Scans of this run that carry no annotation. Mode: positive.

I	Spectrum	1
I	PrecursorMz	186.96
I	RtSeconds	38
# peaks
60.59:41
89.95:43
105.91:50
106.97:50
111.16:41
111.96:45
133.97:40
134.50:52
141.00:39
143.98:94
146.94:43
163.96:44
164.96:43
174.98:100

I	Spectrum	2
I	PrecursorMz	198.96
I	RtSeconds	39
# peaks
84.68:26
105.97:28
112.25:29
120.95:62
120.97:32
138.95:96
139.96:29
140.96:73
150.96:28
156.96:100
158.97:88
170.96:30
174.97:96
176.98:46

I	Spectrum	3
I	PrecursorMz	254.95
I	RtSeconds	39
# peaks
132.90:24
168.92:28
174.94:22
180.92:28
185.92:17
198.93:36
208.93:22
216.94:66
220.45:22
234.95:100
235.93:39
235.95:21
252.96:18
252.97:46

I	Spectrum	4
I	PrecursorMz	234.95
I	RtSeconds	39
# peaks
78.34:27
127.94:28
135.00:27
141.50:23
147.92:24
167.92:24
168.93:34
192.42:21
198.93:71
200.92:33
204.94:22
216.94:33
218.93:30
234.95:100

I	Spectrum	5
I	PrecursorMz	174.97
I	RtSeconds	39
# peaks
51.19:23
74.25:23
75.91:22
105.01:22
110.48:22
116.93:23
120.95:21
124.99:23
133.97:23
138.95:67
142.97:22
156.96:100
172.99:25
174.97:32

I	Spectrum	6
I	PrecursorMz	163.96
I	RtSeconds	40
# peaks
106.96:53
108.46:26
115.97:35
116.93:26
120.02:32
124.97:70
129.46:29
133.98:100
134.49:34
138.96:38
142.99:64
147.01:28
156.96:47
163.96:32

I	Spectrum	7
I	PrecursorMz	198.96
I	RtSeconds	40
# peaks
47.25:25
54.75:25
55.67:24
67.27:24
106.71:23
122.95:41
134.94:27
138.96:64
140.97:25
156.97:45
158.97:24
174.97:100
175.96:40
176.98:32

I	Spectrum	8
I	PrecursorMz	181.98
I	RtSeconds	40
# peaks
54.70:51
88.95:50
90.18:58
97.96:69
106.96:65
115.97:100
116.93:53
124.98:51
125.48:50
130.63:65
133.98:100
142.98:98
169.08:68
174.99:53

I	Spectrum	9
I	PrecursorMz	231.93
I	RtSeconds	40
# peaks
101.95:57
130.91:49
132.69:49
143.99:47
156.95:48
160.91:53
168.93:59
173.91:59
194.91:67
197.99:71
204.94:44
208.42:54
216.92:45
222.94:100

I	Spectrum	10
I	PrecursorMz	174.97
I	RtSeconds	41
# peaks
106.97:21
112.96:28
115.97:24
116.48:23
116.93:29
120.95:29
124.97:32
138.95:69
140.96:34
144.97:22
152.96:40
156.12:24
156.96:100
174.97:72

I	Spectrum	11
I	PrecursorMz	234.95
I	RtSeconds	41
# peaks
53.35:37
112.04:38
120.49:40
120.95:51
139.00:36
168.93:89
181.94:32
182.92:36
192.94:33
209.95:35
213.94:43
216.94:36
217.94:49
234.95:100

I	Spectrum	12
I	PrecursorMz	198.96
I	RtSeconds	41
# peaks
47.85:39
61.54:50
72.41:41
72.63:38
120.95:78
138.96:74
140.96:51
156.96:44
156.98:59
158.97:64
161.96:50
164.23:39
174.97:100
176.98:42

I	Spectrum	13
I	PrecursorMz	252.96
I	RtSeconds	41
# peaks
177.92:18
180.92:29
185.93:21
190.86:21
198.93:63
200.93:27
208.93:26
216.94:70
216.98:19
217.94:27
234.95:100
234.98:24
235.95:42
252.96:26

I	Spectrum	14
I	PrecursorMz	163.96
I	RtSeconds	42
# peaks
91.57:43
97.96:51
106.96:90
115.97:58
116.93:51
116.97:42
118.95:53
124.97:100
133.98:73
134.98:53
136.94:45
141.34:42
142.98:69
153.96:41

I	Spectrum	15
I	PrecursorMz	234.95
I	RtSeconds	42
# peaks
48.18:25
104.96:27
132.90:36
161.76:26
172.92:25
178.79:27
180.92:30
183.91:35
193.95:26
198.93:78
203.91:25
204.00:26
216.94:64
234.95:100

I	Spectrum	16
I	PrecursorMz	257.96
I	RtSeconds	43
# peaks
60.63:26
100.57:28
132.93:29
136.95:33
158.93:55
191.96:30
194.43:27
198.91:100
199.42:30
208.43:27
212.93:27
234.94:55
252.94:52
252.97:26

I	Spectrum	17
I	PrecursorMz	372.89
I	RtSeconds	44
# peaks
57.56:31
57.99:33
117.55:31
176.08:29
198.93:33
239.36:33
311.90:29
318.86:100
321.89:29
326.87:31
346.89:30
353.37:43
354.88:99
356.90:38

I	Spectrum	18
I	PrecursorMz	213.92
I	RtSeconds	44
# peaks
88.95:58
107.46:50
107.96:54
115.97:55
115.99:65
124.97:54
129.94:50
133.93:50
133.98:55
136.94:59
142.98:100
154.96:52
173.93:54
194.95:55

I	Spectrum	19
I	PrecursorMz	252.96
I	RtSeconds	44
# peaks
51.19:15
51.22:15
167.91:16
180.92:19
198.93:65
199.92:31
200.92:26
202.20:15
209.42:15
216.94:25
234.95:100
235.94:28
236.95:24
252.96:26

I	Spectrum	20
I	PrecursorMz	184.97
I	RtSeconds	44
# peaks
97.96:33
100.93:40
106.96:66
115.81:30
115.97:30
116.47:27
122.94:29
124.97:27
133.98:100
134.98:28
136.94:26
142.98:57
156.96:29
158.99:27

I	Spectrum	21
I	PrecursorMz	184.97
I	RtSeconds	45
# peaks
61.82:26
88.95:29
89.95:26
97.00:33
104.96:26
115.97:84
116.96:25
121.55:28
124.97:27
125.02:25
125.48:35
125.97:27
133.98:100
145.95:32

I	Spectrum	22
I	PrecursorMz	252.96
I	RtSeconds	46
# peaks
80.90:20
101.05:20
158.07:23
165.90:20
177.91:18
180.92:25
182.88:26
195.00:20
198.93:80
216.94:75
218.96:23
234.95:100
236.95:33
252.95:37

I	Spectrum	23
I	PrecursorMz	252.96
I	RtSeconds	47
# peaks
64.82:11
137.96:11
171.62:11
177.40:11
178.92:10
180.92:16
198.93:52
198.96:10
199.92:11
216.94:39
217.94:14
234.73:11
234.95:100
252.95:11

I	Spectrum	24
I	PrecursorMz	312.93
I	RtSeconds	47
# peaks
172.97:29
225.40:32
228.88:30
246.90:33
258.90:49
259.89:29
260.91:42
261.89:51
269.92:29
276.91:100
278.90:26
286.90:36
294.92:88
296.91:35

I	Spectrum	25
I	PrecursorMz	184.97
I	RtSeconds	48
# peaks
88.97:28
89.52:26
97.96:50
97.99:50
100.61:24
115.97:34
124.98:40
133.98:88
134.48:24
136.95:31
137.98:28
142.98:100
158.97:24
172.96:31

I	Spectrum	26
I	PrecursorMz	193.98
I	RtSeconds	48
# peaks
56.47:30
86.98:30
116.93:100
118.96:29
123.95:38
133.44:30
134.94:34
136.95:33
136.97:29
152.96:54
153.04:31
171.97:35
174.97:29
181.98:33

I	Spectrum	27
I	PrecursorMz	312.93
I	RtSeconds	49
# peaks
134.95:39
180.00:47
180.92:39
194.91:46
213.37:56
215.90:50
235.96:47
236.38:52
242.91:50
259.90:45
276.91:100
277.91:46
278.89:43
295.91:41

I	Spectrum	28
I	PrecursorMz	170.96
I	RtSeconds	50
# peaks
45.84:26
72.85:41
94.10:39
96.95:51
103.95:31
116.93:100
133.98:50
134.48:67
134.94:72
135.94:32
143.47:51
152.95:45
153.95:34
168.07:52

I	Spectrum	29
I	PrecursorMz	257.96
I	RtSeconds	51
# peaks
63.10:33
106.97:30
125.48:29
133.98:31
163.97:29
164.94:30
190.96:29
198.92:68
216.94:36
217.44:29
234.94:100
238.95:28
250.94:35
251.90:31

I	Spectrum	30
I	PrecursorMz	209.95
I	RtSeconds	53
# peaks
88.95:33
106.97:60
108.39:30
115.97:60
120.95:31
124.97:100
133.98:57
142.98:30
152.96:31
163.96:30
172.96:40
176.94:30
186.97:30
194.91:41

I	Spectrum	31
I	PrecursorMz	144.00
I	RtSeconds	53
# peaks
51.19:23
71.93:54
97.96:45
106.96:100
107.96:50
114.96:55
115.97:8
124.97:48
133.98:44
134.94:33
136.52:10
138.95:35
139.95:53

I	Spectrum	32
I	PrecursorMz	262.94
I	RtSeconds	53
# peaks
157.85:30
170.01:30
181.95:30
183.94:36
196.94:36
198.93:100
204.93:30
216.94:53
218.90:30
218.94:36
224.93:39
226.93:49
229.91:41
234.95:69

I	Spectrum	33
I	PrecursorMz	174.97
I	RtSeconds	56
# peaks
68.15:30
77.43:36
104.95:35
106.96:58
120.96:32
133.98:32
138.95:67
140.96:44
142.97:31
152.95:35
154.95:35
156.96:100
158.97:56
174.97:70

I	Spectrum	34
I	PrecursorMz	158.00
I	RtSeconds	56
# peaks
63.28:41
76.92:36
88.95:30
97.96:46
106.96:34
107.46:67
115.97:100
116.94:32
124.98:70
133.98:61
134.47:32
134.98:45
142.95:30
142.98:63

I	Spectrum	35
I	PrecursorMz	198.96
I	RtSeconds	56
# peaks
45.45:35
120.95:55
132.53:35
134.94:37
138.96:99
140.95:98
156.96:81
157.96:40
158.97:84
159.97:51
174.98:100
175.74:37
176.91:37
176.98:59

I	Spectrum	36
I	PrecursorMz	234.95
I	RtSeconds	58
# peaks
50.90:46
77.53:47
94.37:49
126.95:41
168.92:48
168.94:52
173.94:57
175.16:43
194.95:49
198.92:51
200.93:60
208.93:50
216.94:81
234.95:100

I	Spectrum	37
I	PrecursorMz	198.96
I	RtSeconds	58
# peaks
70.45:41
97.99:37
116.93:53
120.95:58
122.95:34
134.95:70
138.95:79
139.96:38
140.96:37
148.43:41
156.96:78
157.96:36
158.97:49
174.97:100

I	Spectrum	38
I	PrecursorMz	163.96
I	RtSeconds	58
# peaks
100.93:54
106.96:54
116.47:52
116.94:42
120.94:47
124.98:80
128.18:59
133.98:58
134.94:45
140.99:42
142.98:100
143.48:48
145.95:60
157.00:56

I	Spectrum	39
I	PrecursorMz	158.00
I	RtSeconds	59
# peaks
58.62:31
88.95:82
97.96:49
106.96:85
107.96:32
115.97:84
116.93:41
124.97:49
127.92:32
133.98:100
134.48:34
134.94:47
135.94:48
142.98:56

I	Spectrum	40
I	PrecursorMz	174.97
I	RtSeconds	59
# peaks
81.96:38
88.95:42
115.97:43
122.94:38
125.48:43
131.57:40
138.95:56
156.96:63
156.98:54
158.96:40
164.99:39
165.95:38
165.98:38
174.97:100

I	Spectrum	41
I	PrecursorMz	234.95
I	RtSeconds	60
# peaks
98.34:51
168.92:68
173.01:53
173.93:59
174.49:61
180.92:97
182.91:48
194.91:52
199.92:57
200.93:100
202.94:47
208.93:61
216.95:93
234.95:100

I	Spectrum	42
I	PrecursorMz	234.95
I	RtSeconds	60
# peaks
89.09:24
103.71:30
158.07:27
164.92:25
168.98:26
174.98:35
180.92:49
186.93:30
198.93:35
199.93:33
208.92:42
212.92:29
216.94:48
234.95:100

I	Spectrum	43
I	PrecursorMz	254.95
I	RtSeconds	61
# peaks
91.31:20
127.64:18
129.79:16
167.92:17
176.41:20
180.92:42
185.90:15
198.93:46
202.63:19
208.92:21
216.94:69
231.94:16
234.95:100
236.95:36

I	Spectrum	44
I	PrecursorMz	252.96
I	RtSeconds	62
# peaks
121.11:15
154.14:14
156.44:15
196.54:14
198.93:100
199.93:21
200.92:23
203.91:17
212.92:14
216.94:74
217.94:22
234.95:89
236.96:18
252.96:16

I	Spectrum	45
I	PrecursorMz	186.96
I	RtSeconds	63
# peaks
85.45:46
106.96:47
113.96:47
116.97:46
122.95:72
124.98:100
125.47:46
130.95:44
132.95:44
134.48:45
142.98:43
161.57:58
164.96:51
174.96:49

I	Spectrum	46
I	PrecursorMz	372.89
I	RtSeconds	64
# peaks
174.97:30
196.97:37
242.34:37
288.89:45
297.39:39
300.87:27
320.90:34
323.38:35
329.90:32
346.87:30
347.88:28
354.88:100
355.91:45
369.74:26

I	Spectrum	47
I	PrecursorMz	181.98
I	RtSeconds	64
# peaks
97.99:37
100.93:36
106.96:41
107.46:39
115.97:63
124.98:37
128.44:35
133.98:56
134.49:44
134.94:80
142.98:70
148.95:37
163.97:35
174.97:100

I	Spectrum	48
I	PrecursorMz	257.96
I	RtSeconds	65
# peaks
160.90:42
167.91:44
178.42:52
182.90:50
198.91:100
198.94:42
200.93:40
216.94:45
217.92:41
218.94:38
234.94:62
237.95:44
240.07:47
254.97:42

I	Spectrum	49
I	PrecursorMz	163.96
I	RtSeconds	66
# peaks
45.81:27
56.39:45
65.23:37
97.96:51
100.95:42
115.97:71
124.97:100
131.93:32
133.98:47
134.48:46
138.96:32
142.98:43
145.95:43
156.97:36

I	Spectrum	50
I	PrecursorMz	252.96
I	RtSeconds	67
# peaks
120.95:25
180.92:25
192.95:17
198.93:93
201.92:17
212.93:19
216.94:50
217.93:29
230.31:20
231.42:18
234.95:100
235.95:25
252.96:27
252.98:18

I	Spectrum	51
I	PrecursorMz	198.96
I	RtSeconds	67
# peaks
62.43:24
62.96:22
64.49:23
85.09:22
120.95:30
122.95:29
138.95:77
140.96:26
156.97:100
157.96:35
158.97:90
169.64:23
174.97:68
176.98:61

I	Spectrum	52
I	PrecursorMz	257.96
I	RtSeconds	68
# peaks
77.39:53
110.02:51
111.96:52
156.96:49
173.81:47
186.66:54
187.45:54
198.92:100
202.90:54
216.93:62
219.92:45
223.95:47
231.94:47
235.94:63

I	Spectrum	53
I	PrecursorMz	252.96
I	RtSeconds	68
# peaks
116.93:14
122.95:16
125.28:13
129.06:15
131.92:14
174.98:13
178.92:13
180.92:23
183.92:13
198.93:49
199.59:14
212.92:13
216.94:36
234.95:100

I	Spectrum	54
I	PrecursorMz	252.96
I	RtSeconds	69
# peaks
90.29:20
142.46:21
151.20:20
158.01:22
180.92:23
184.38:21
198.93:69
208.92:33
216.94:78
217.94:20
218.94:26
234.95:100
234.99:22
235.95:35

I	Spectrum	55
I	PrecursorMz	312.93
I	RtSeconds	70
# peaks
165.18:34
193.62:33
239.93:28
245.86:33
246.38:28
250.97:27
258.90:29
258.92:31
276.91:67
277.90:48
291.40:49
294.92:100
296.96:33
312.94:28

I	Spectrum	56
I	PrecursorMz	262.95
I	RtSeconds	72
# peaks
97.99:36
144.92:34
168.93:36
175.01:36
180.91:39
182.94:34
198.92:41
200.94:40
203.93:41
216.94:100
220.90:46
234.95:83
238.94:35
260.91:40

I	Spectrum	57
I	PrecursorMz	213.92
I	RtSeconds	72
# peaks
61.93:45
88.95:100
103.47:56
106.96:87
116.93:61
125.97:53
133.98:99
136.94:45
138.95:45
138.97:45
142.99:46
145.96:51
154.96:50
155.96:46

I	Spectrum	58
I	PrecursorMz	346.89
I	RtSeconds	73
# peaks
216.88:38
231.94:40
240.43:20
266.51:42
266.85:30
270.42:31
281.89:57
298.88:36
298.90:100
302.88:33
305.39:35
310.73:44
323.91:33
326.86:36

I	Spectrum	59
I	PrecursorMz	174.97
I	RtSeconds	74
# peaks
69.19:21
76.27:22
120.95:22
124.97:40
134.94:36
138.95:40
139.95:24
140.27:22
140.96:46
142.98:34
152.25:23
156.96:79
158.96:22
174.97:100

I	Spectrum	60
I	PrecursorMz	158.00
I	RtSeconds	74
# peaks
48.93:54
88.95:100
98.46:64
98.95:55
106.96:60
106.98:49
107.96:50
115.97:95
124.97:63
133.98:68
134.97:55
136.48:49
142.98:51
143.49:50

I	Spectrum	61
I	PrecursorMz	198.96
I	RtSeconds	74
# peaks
72.71:29
100.94:28
103.43:31
116.93:31
128.05:28
128.50:28
138.95:42
140.97:29
142.95:28
156.96:100
158.97:39
174.97:97
175.99:30
176.98:81

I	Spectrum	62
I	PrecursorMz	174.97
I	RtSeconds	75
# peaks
50.46:21
54.21:20
98.23:26
113.09:24
116.94:28
122.95:24
136.94:21
137.95:24
138.95:100
154.95:21
156.96:82
163.35:23
163.97:28
174.97:43

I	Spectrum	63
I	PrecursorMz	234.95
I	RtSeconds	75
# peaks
61.20:46
116.94:46
158.78:49
173.93:46
178.94:53
180.91:76
183.90:46
186.93:45
193.93:46
198.66:43
198.93:46
216.93:58
223.93:46
234.95:100

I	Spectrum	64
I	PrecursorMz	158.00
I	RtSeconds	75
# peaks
97.96:44
99.99:38
106.96:35
107.96:45
115.97:44
117.97:40
124.97:85
133.98:100
134.48:80
134.94:42
134.96:37
138.95:35
139.95:38
142.98:75

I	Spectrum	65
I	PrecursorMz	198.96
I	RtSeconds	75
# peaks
63.62:18
78.23:17
88.35:26
98.00:20
105.96:19
114.21:18
120.95:56
138.95:100
140.96:23
156.28:22
156.96:84
158.97:61
174.97:47
177.97:18

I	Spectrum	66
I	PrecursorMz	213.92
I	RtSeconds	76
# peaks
106.97:34
115.98:35
124.97:59
125.48:33
125.52:35
125.98:33
133.98:100
143.98:72
145.95:36
150.96:34
159.00:32
172.97:38
174.97:34
181.96:34

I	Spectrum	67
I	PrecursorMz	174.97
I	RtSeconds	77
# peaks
97.96:20
125.98:20
126.00:26
133.98:22
134.94:29
138.96:23
139.96:19
143.47:25
143.99:23
152.96:24
156.96:100
158.97:19
159.98:25
174.97:64

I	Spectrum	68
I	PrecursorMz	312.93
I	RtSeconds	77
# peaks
47.92:57
196.69:53
207.93:48
209.89:44
225.88:44
243.88:44
258.90:100
276.91:86
281.89:56
290.85:44
291.40:47
294.92:63
295.91:49
296.91:53

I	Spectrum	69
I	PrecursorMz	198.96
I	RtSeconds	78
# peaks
46.28:33
116.93:55
117.93:30
134.95:29
138.95:84
139.95:38
156.96:86
157.98:26
158.97:46
174.97:100
175.97:51
176.98:47
178.98:31
191.94:32

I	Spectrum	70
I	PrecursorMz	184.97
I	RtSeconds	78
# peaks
97.96:63
106.96:68
107.46:66
115.97:78
124.97:64
127.94:35
133.98:78
134.48:40
134.98:36
138.95:36
142.98:100
145.95:37
154.96:34
174.96:33

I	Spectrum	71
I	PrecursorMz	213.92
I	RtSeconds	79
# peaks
97.96:100
106.97:100
115.98:52
116.97:51
118.94:81
124.97:53
128.94:46
133.98:76
134.48:45
142.98:80
144.96:48
151.98:48
172.97:48
200.94:49

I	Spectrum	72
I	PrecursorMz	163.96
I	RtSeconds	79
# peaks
48.79:35
79.15:35
88.96:42
97.96:39
106.96:35
115.97:100
116.00:37
121.02:34
124.97:37
125.97:37
133.98:42
134.95:37
135.00:33
163.96:37

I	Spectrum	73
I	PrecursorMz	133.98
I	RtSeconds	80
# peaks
85.44:64
107.46:65
116.93:100
121.09:38

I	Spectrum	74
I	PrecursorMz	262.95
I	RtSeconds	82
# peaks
45.22:37
72.34:38
78.53:32
94.72:32
116.93:34
150.37:34
180.94:32
198.93:100
202.94:32
211.92:33
216.94:32
222.86:32
223.43:47
234.95:47

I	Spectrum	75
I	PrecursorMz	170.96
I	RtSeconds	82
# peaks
97.99:72
115.97:82
116.47:68
116.93:70
120.43:60
133.98:78
134.94:98
134.97:63
135.95:77
142.98:100
145.77:30
152.95:67
156.96:68

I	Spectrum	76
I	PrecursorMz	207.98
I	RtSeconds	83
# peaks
79.87:35
124.98:35
133.98:100
134.94:34
138.14:36
138.96:23
158.96:42
165.97:39
174.98:30
176.98:47
184.97:44
186.96:39
194.90:35
196.92:36

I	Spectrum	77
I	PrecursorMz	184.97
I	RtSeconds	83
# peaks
97.96:100
106.97:43
107.96:40
113.46:33
115.97:31
124.97:66
126.97:40
134.94:43
142.99:57
154.96:35
156.96:51
157.02:32
158.97:38
174.99:39

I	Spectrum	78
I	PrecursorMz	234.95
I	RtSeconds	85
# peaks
55.37:28
138.96:73
143.95:35
156.97:54
177.91:28
185.44:34
191.94:28
196.93:28
198.93:87
200.92:38
208.94:28
212.93:28
218.94:74
234.95:100

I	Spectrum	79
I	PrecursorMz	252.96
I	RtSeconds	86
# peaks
70.68:27
72.01:25
140.95:23
167.91:41
180.92:32
198.93:100
200.93:43
216.94:78
216.97:37
218.96:33
234.95:90
235.95:30
236.95:29
252.95:51

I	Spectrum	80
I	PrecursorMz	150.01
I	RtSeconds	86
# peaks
98.96:34
116.94:100
118.97:55
133.98:52
134.95:63
136.97:47

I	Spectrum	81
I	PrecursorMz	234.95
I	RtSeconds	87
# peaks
82.27:33
94.09:36
134.95:49
168.93:55
174.99:54
180.92:63
185.93:36
198.92:71
199.93:33
200.93:47
200.96:39
209.94:37
216.93:100
234.95:77

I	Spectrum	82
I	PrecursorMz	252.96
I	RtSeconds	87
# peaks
152.08:20
169.01:22
176.90:20
180.92:40
190.26:20
198.93:44
199.93:29
200.92:26
208.93:22
216.94:43
217.95:20
234.95:100
235.95:26
252.95:23

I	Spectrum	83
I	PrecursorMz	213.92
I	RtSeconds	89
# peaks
88.95:35
124.97:35
126.48:29
133.98:100
134.48:33
136.47:32
143.48:31
156.97:31
160.44:38
163.93:35
164.93:38
164.98:34
168.92:31
172.97:34

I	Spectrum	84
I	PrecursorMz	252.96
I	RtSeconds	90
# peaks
45.21:15
73.18:14
174.43:14
174.99:15
198.93:73
200.93:16
205.87:14
208.93:26
212.92:27
216.94:41
233.91:14
234.95:100
235.95:23
252.95:28

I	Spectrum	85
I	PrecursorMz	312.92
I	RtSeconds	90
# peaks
50.73:36
100.09:45
156.24:43
185.90:46
209.87:43
210.14:51
253.41:36
258.90:55
258.92:37
276.91:100
277.91:66
294.92:94
296.93:44
308.91:37

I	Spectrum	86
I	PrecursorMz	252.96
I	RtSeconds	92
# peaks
54.84:15
69.39:18
145.98:18
155.46:14
173.97:16
180.92:22
192.94:16
198.93:86
199.92:16
199.94:28
216.94:100
234.95:56
236.95:26
252.96:68

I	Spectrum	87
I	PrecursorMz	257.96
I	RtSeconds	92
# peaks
119.27:60
131.07:54
167.95:51
195.91:59
196.91:52
198.92:47
208.92:42
216.94:100
217.94:62
234.94:95
235.93:47
237.42:64
252.96:42
254.96:50

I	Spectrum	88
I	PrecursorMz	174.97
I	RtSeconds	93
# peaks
89.45:26
96.56:26
118.97:25
122.95:45
126.00:27
133.98:100
138.95:69
140.95:31
143.48:32
148.95:26
156.96:36
157.96:24
158.97:26
174.97:75

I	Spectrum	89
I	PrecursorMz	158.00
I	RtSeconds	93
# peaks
75.38:36
88.96:100
97.96:76
98.96:34
105.76:33
120.94:32
124.97:32
125.47:36
126.98:32
133.96:39
133.98:67
134.48:33
138.96:40
143.99:41

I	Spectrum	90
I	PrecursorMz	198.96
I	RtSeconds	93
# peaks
66.56:28
69.79:24
100.53:22
116.93:23
122.95:30
138.95:88
140.96:28
151.96:24
152.95:23
156.96:86
158.97:49
169.07:24
174.97:100
176.98:41

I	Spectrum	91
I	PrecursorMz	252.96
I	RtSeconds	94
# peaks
77.75:16
93.23:15
136.94:15
153.16:17
198.93:100
199.95:23
210.47:17
216.94:59
218.95:27
231.93:18
234.95:77
236.95:15
242.92:15
252.96:42

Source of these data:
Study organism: Actinomyces
MS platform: maXis
Study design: Fractions of extracts from 39 marine-derived actinomycete bacterial strains were analysed by LC-MS for natural product discovery. Solvent blanks are interspersed between samples. No experimental comparison is designed.
Title: ICBG Stuffs Upload
